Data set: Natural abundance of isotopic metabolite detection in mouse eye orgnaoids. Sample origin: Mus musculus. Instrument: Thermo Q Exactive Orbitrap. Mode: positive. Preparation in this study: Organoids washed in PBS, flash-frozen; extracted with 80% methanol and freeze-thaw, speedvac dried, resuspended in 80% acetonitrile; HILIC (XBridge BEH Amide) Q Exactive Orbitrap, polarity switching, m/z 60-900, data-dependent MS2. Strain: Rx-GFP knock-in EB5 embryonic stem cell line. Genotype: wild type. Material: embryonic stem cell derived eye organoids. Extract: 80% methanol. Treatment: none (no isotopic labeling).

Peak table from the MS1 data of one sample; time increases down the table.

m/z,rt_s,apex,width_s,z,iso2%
332.330,124,3.4e5,8,-,-
164.067,126,3.8e5,7,-,-
442.957,126,1.5e5,18,-,-
530.981,126,9.8e4,10,-,-
330.008,126,9.7e4,24,-,-
180.978,126,8.6e4,34,-,-
515.006,126,5.9e4,8,-,-
60.081,133,1.4e5,77,-,-
113.071,133,1.2e5,54,-,-
155.118,133,1.1e5,66,-,-
84.057,133,1.1e5,94,-,-
354.179,133,1.1e5,14,-,-
91.095,133,1.0e5,52,-,-
493.012,133,9.0e4,17,-,-
156.042,133,8.7e4,10,-,-
427.985,133,6.5e4,17,-,-
269.081,133,6.5e4,29,-,-
192.087,133,5.7e4,36,-,-
70.065,134,5.1e5,95,-,-
60.045,134,3.0e5,94,-,-
89.071,134,6.6e4,51,-,-
77.068,134,6.2e4,42,-,-
129.074,136,4.7e4,42,-,-
141.102,138,1.2e5,92,-,-
120.081,138,1.2e5,59,-,-
136.076,138,1.1e5,56,-,-
80.049,138,8.4e4,29,-,-
96.044,138,8.2e4,47,-,-
138.066,138,6.2e4,49,-,-
129.084,138,3.5e4,17,-,-
66.034,138,3.3e4,39,-,-
209.128,138,3.3e4,29,-,-
177.102,138,2.9e4,8,-,-
171.149,139,6.1e5,94,-,-
227.175,139,5.3e5,79,-,-
160.115,139,5.0e5,94,-,-
182.032,139,1.9e5,29,-,-
67.042,139,1.8e5,92,-,-
247.166,139,1.3e5,32,-,-
100.076,139,9.1e4,49,-,-
